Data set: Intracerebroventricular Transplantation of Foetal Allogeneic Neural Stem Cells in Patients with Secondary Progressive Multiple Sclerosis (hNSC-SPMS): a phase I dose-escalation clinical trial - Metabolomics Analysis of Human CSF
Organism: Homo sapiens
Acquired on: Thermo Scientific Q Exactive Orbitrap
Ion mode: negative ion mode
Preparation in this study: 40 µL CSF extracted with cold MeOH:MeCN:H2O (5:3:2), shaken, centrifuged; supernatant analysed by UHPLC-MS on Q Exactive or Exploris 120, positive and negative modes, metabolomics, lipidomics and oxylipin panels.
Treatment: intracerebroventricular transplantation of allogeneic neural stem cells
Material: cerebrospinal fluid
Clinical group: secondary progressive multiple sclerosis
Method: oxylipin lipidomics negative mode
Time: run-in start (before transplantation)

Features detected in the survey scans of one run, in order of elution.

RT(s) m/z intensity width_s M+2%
104 122.060 2.3e4 39 -
104 274.131 2.2e4 25 -
104 264.136 2.1e4 3 -
104 192.114 4.0e4 67 -
104 136.893 3.8e4 3 -
104 210.088 3.4e4 63 -
104 223.120 3.2e4 52 -
104 138.030 3.1e4 26 -
104 163.051 2.9e4 30 -
104 141.030 2.9e4 26 -
105 170.093 4.3e4 62 -
105 150.030 2.9e4 31 -
105 175.087 2.5e4 10 -
105 585.982 2.1e4 11 -
105 182.093 8.6e4 68 -
105 183.912 2.9e4 30 -
105 191.057 2.8e4 26 -
105 257.176 2.2e4 5 -
105 206.093 8.7e4 64 -
105 179.082 7.6e4 66 -
105 165.077 4.2e4 29 -
105 181.072 2.0e4 6 -
105 262.131 2.0e4 12 -
105 135.019 2.0e4 6 -
106 136.893 3.4e4 2 -
106 108.055 2.5e4 27 -
106 117.045 2.5e4 29 -
107 168.113 4.8e4 64 -
107 205.073 3.0e4 33 -
107 267.072 2.1e4 11 -
107 164.082 1.8e5 69 -
107 204.089 2.8e4 27 -
107 447.083 2.0e4 4 -
107 218.093 3.6e4 63 -
107 218.104 2.6e4 36 -
107 281.950 2.3e4 25 -
107 645.131 2.1e4 4 -
107 287.152 2.1e4 4 -
108 235.944 9.0e4 59 -
108 136.893 4.0e4 2 -
108 158.071 3.4e4 63 -
108 129.045 2.7e4 55 -
108 242.105 2.6e4 28 -
108 236.912 2.1e4 21 -
108 225.897 2.1e4 3 -
108 166.098 1.0e5 66 -
108 105.045 7.6e4 70 -
108 220.109 6.7e4 65 -
108 201.077 5.6e4 32 -
108 233.104 5.3e4 63 -
108 247.120 4.9e4 66 -
108 164.930 2.9e4 36 -
108 160.087 2.3e4 13 -
109 196.109 5.8e4 64 -
109 253.955 5.5e4 58 -
109 119.060 5.2e4 73 -
109 196.894 3.5e4 63 -
109 310.854 2.8e4 27 -
109 196.971 2.3e4 20 -
109 186.078 5.2e4 26 -
109 148.918 3.8e4 131 -
110 146.960 1.5e5 79 -
110 230.105 3.6e4 63 -
110 214.073 2.6e4 20 -
110 199.062 2.6e4 14 -
110 184.062 2.5e4 11 -
110 206.082 4.9e4 7 -
110 212.094 2.5e4 11 -
111 202.098 5.9e4 68 -
111 202.073 3.9e4 26 -
111 190.073 3.0e4 26 -
111 174.077 2.3e4 27 -
111 124.050 1.8e5 68 -
111 147.067 1.1e5 36 -
111 179.101 5.4e4 64 -
111 185.082 5.2e4 104 -
111 156.056 4.6e4 28 -
111 161.082 4.4e4 31 -
111 200.093 2.9e4 29 -
111 228.089 2.9e4 25 -
111 183.067 2.9e4 32 -
111 256.121 2.9e4 27 -
111 122.071 2.5e4 51 -
111 258.136 2.4e4 13 -
111 200.082 2.1e4 20 -
111 132.056 2.2e5 66 -
111 131.035 1.5e5 29 -
111 159.067 1.3e5 31 -
111 176.082 1.0e5 68 -
111 134.071 4.7e4 66 -
111 213.088 2.2e4 16 -
112 171.067 1.2e5 31 -
112 191.093 1.0e5 66 -
112 192.928 9.0e4 80 -
112 165.055 4.2e4 10 -
112 127.039 4.2e4 95 -
112 198.078 4.0e4 26 -
112 226.007 3.7e4 3 -
112 135.067 3.0e4 63 -
112 210.078 2.5e4 13 -
112 180.114 2.2e4 29 -
112 225.007 2.6e5 4 -
112 205.109 9.4e4 63 -
112 229.109 7.4e4 65 -
112 215.093 7.0e4 85 -
112 165.019 4.8e4 33 -
112 213.077 3.2e4 72 -
112 227.004 2.6e4 2 -
112 396.891 2.1e4 21 -
113 217.109 1.0e5 65 -
113 203.093 9.5e4 66 -
113 190.098 9.2e4 67 -
113 146.071 8.2e4 67 -
113 136.893 5.1e4 52 -
113 219.125 3.8e4 61 -
113 244.120 3.4e4 35 -
113 232.120 3.2e4 39 -
113 118.965 2.4e4 45 -
113 275.151 2.3e4 51 -
113 118.050 5.3e4 68 -
113 236.093 4.4e4 5 -
113 176.092 4.2e4 63 -
113 154.098 4.1e4 65 -
113 121.059 2.7e4 33 -
113 131.043 2.4e4 32 -
113 170.072 2.2e4 3 -
113 147.920 7.1e4 126 -
114 193.926 1.1e5 113 -
114 175.861 2.7e4 20 -
114 175.087 2.0e4 8 -
114 323.885 2.1e4 93 -
114 169.050 2.1e4 36 -
114 114.933 9.4e4 147 -
114 231.125 4.1e4 64 -
115 149.936 1.2e5 130 -
115 147.957 4.0e4 60 -
115 118.932 2.8e4 85 -
115 226.966 2.3e4 53 -
115 118.926 8.6e4 72 -
115 339.920 3.4e4 68 -
115 209.822 2.1e4 19 -
116 174.863 2.5e4 35 -
116 174.886 2.7e4 43 -
116 190.949 2.6e4 67 -
116 152.967 2.6e4 4 -
116 243.018 7.5e4 3 -
116 225.074 3.0e4 6 -
117 117.927 3.2e5 168 -
117 157.086 1.7e5 9 -
117 213.025 2.0e4 5 -
117 359.125 6.9e4 3 -
117 200.129 2.1e4 4 -
118 194.924 3.6e4 75 -
118 327.922 2.1e4 29 -
118 228.942 2.1e4 24 -
119 226.997 3.3e4 57 -
119 127.869 2.4e4 9 -
120 209.129 2.5e4 40 -
120 216.853 4.3e4 92 -
120 151.039 2.5e4 36 -
121 583.257 5.8e4 2 -
121 155.107 3.0e4 23 -
121 238.931 2.1e4 61 -
122 114.074 2.1e4 72 -
123 273.098 4.0e4 22 -
123 288.089 2.8e4 2 -
124 389.092 2.2e4 4 -
124 224.093 2.6e4 23 -
124 171.946 2.4e4 80 -
124 243.088 2.2e4 15 -
125 297.134 4.9e4 7 -
125 343.140 4.0e4 5 -
126 184.097 2.1e4 14 -
126 173.081 8.4e4 58 -
126 178.993 2.3e4 15 -
127 271.119 3.0e4 28 -
127 117.059 2.6e4 11 -
127 239.445 2.1e4 13 -
127 127.075 2.1e4 64 -
127 249.978 9.4e4 10 -
127 543.281 3.5e4 2 -
127 231.931 2.9e4 137 -
127 223.376 2.4e4 13 -
128 261.136 3.9e4 75 -
128 227.201 2.1e4 7 -
129 299.935 1.3e5 5 -
129 121.028 1.1e5 178 -
129 307.984 1.1e5 6 -
129 310.963 5.4e4 6 -
129 301.932 5.1e4 5 -
129 359.946 4.6e4 6 -
129 289.906 4.4e4 4 -
129 130.982 3.9e4 142 -
129 311.960 3.2e4 5 -
129 299.150 3.2e4 24 -
129 155.070 2.7e4 75 -
129 165.261 2.2e4 7 -
129 263.009 2.1e4 85 -
129 255.011 2.2e5 5 -
129 382.005 1.1e5 3 -
129 143.070 8.6e4 146 -
129 118.926 8.3e4 4 -
129 135.044 6.5e4 151 -
129 254.937 6.4e4 5 -
129 227.016 6.3e4 3 -
129 223.974 5.8e4 4 -
129 304.933 4.6e4 3 -
129 306.931 3.4e4 3 -
129 297.244 3.3e4 104 -
129 161.012 3.0e4 86 -
129 256.933 2.8e4 3 -
129 291.903 2.5e4 5 -
129 349.917 2.5e4 5 -
129 305.969 2.5e4 2 -
129 381.026 2.4e4 4 -
129 301.006 2.4e4 14 -
129 222.679 2.2e4 12 -
129 164.818 2.1e4 2 -
129 496.014 2.1e4 2 -
130 211.046 2.2e5 3 -
130 281.010 1.4e5 5 -
130 307.948 1.2e5 5 -
130 220.975 1.0e5 5 -
130 247.963 8.8e4 5 -
130 451.988 8.8e4 3 -
130 253.015 6.5e4 4 -
130 419.977 6.3e4 3 -
130 375.053 6.0e4 3 -
130 407.984 6.0e4 3 -
130 355.047 5.6e4 3 -
130 278.994 5.3e4 4 -
130 591.320 4.3e4 2 -
130 499.949 4.0e4 4 -
130 255.197 3.9e4 148 -
130 175.959 3.2e4 119 -
130 589.304 2.7e4 2 -
130 324.925 2.7e4 3 -
130 441.959 2.7e4 2 -
130 279.031 2.7e4 5 -
130 329.161 2.1e4 28 -
130 233.015 2.0e4 2 -
130 264.966 2.9e5 4 -
130 431.961 1.8e5 4 -
130 310.931 1.0e5 5 -
130 267.964 5.9e4 4 -
130 307.932 5.8e4 3 -
130 594.123 5.0e4 151 -
130 308.930 5.0e4 3 -
130 255.114 4.4e4 5 -
130 265.965 3.4e4 4 -
130 326.926 3.1e4 4 -
130 229.011 3.1e4 3 -
130 391.073 2.7e4 104 -
130 266.963 2.6e4 3 -
130 335.889 2.5e4 5 -
130 212.045 2.2e4 2 -
130 313.129 2.2e4 11 -
130 256.010 2.2e4 3 -
130 227.092 5.2e4 20 -
130 144.044 3.6e4 101 -
130 169.086 3.6e4 39 -
130 183.102 3.1e4 57 -
130 322.000 2.8e4 7 -
130 421.974 2.6e4 2 -
131 541.266 2.6e5 3 -
131 609.253 3.2e4 3 -
131 141.091 2.5e4 20 -
131 312.934 2.4e4 4 -
131 315.145 2.1e4 19 -
131 272.974 2.1e4 5 -
131 243.124 6.9e4 13 -
131 355.987 6.4e4 6 -
131 241.108 4.1e4 29 -
131 211.097 3.1e4 20 -
131 572.112 2.8e4 93 -
131 313.120 2.5e4 3 -
131 199.022 2.2e4 48 -
131 281.968 5.5e4 7 -
131 137.023 3.3e4 66 -
131 225.113 2.9e4 13 -
131 197.082 2.4e4 28 -
132 154.995 2.2e4 78 -
132 118.926 7.6e4 6 -
132 407.208 4.8e4 2 -
132 422.071 3.8e4 2 -
132 185.100 2.8e4 2 -
132 168.989 2.8e4 18 -
133 348.034 3.0e4 2 -
133 409.224 4.1e4 2 -
133 275.151 2.3e4 9 -
134 138.019 7.1e4 5 -
135 214.144 1.0e5 3 -
135 283.119 2.5e4 19 -
135 285.135 2.4e4 25 -
135 187.097 2.3e5 15 -
135 539.250 1.2e5 3 -
135 209.079 5.0e4 14 -
135 285.003 4.4e4 3 -
135 333.933 3.2e4 2 -
135 141.055 2.5e4 94 -
135 383.982 2.4e4 1 -
135 269.151 2.4e4 86 -
135 104.953 2.3e4 24 -
135 292.987 2.1e4 48 -
135 277.016 2.2e5 3 -
135 535.997 2.0e5 2 24
135 242.038 1.9e5 3 -
135 226.006 1.8e5 3 -
135 339.956 1.5e5 3 -
135 329.927 1.4e5 3 47
135 243.036 1.4e5 3 -
135 287.045 1.4e5 3 -
135 227.004 1.3e5 3 -
135 222.679 1.1e5 3 -
135 343.962 1.1e5 3 -
135 291.016 9.1e4 2 -
135 340.964 8.8e4 3 -
135 279.013 8.8e4 3 -
135 485.978 8.4e4 2 -
135 311.003 7.3e4 3 -
135 296.959 6.8e4 3 -
135 199.097 5.5e4 50 -
135 459.999 5.1e4 3 -
135 446.085 4.2e4 97 -
135 645.131 3.8e4 91 -
135 331.009 3.7e4 2 -
135 283.086 3.7e4 2 -
135 507.959 3.5e4 2 -
135 297.956 3.3e4 3 -
135 342.964 3.2e4 2 -
135 273.135 3.1e4 54 -
135 324.992 3.1e4 2 -
135 335.961 3.0e4 4 -
135 278.014 2.9e4 1 -
135 234.911 2.4e4 40 -
135 269.140 2.2e4 26 -
135 364.946 2.2e4 2 -
135 344.961 2.1e4 3 -
135 149.060 2.0e4 29 -
136 182.988 6.9e4 3 -
136 309.014 4.9e4 3 -
136 213.113 4.7e4 33 -
136 387.097 4.6e4 91 -
136 331.071 4.0e4 2 -
136 500.090 3.9e4 89 -
136 298.954 3.5e4 2 -
136 365.904 3.3e4 3 -
136 367.901 2.8e4 2 -
136 323.961 2.7e4 2 -
136 567.088 2.6e4 55 -
136 647.129 2.4e4 67 -
136 375.166 2.0e4 6 -
136 223.375 1.2e5 3 -
136 145.086 6.2e4 58 -
136 222.684 5.1e4 3 -
136 257.103 4.8e4 20 -
136 551.148 4.7e4 91 -
136 125.096 2.6e4 17 -
136 236.912 2.4e4 71 -
136 118.926 7.1e4 3 -
136 333.963 2.3e4 58 -
136 178.948 2.3e4 86 -
136 501.087 2.1e4 78 -
137 313.120 5.5e4 3 -
137 144.922 4.7e4 111 -
137 226.997 3.4e4 71 -
137 235.926 6.1e4 70 -
137 409.223 4.2e4 2 -
137 447.083 2.7e4 91 -
138 525.271 2.8e4 2 -
138 335.917 2.2e4 11 -
138 171.102 2.3e5 23 -
138 207.931 4.1e4 56 -
138 159.978 3.6e4 81 -
139 239.090 3.5e4 14 -
139 364.022 9.6e4 3 -
139 406.021 7.1e4 3 -
139 506.037 7.0e4 3 -
139 351.130 5.3e4 3 -
139 576.116 5.2e4 1 -
139 303.145 4.8e4 5 -
139 363.024 4.5e4 3 -
139 329.073 3.9e4 3 -
139 153.091 3.8e4 14 -
139 573.109 3.5e4 96 -
139 305.088 3.5e4 5 -
139 243.088 3.0e4 4 -
139 480.058 2.8e4 2 -
139 395.992 2.7e4 3 -
139 315.084 2.5e4 1 -
139 351.068 2.5e4 2 -
139 283.155 2.5e4 18 -
139 431.011 2.3e4 2 -
139 277.093 2.1e4 3 -
139 353.993 2.1e4 3 -
139 297.075 3.0e5 3 35
139 150.988 8.3e4 3 -
139 405.192 7.7e4 2 -
139 361.023 7.0e4 3 -
139 259.083 5.8e4 5 -
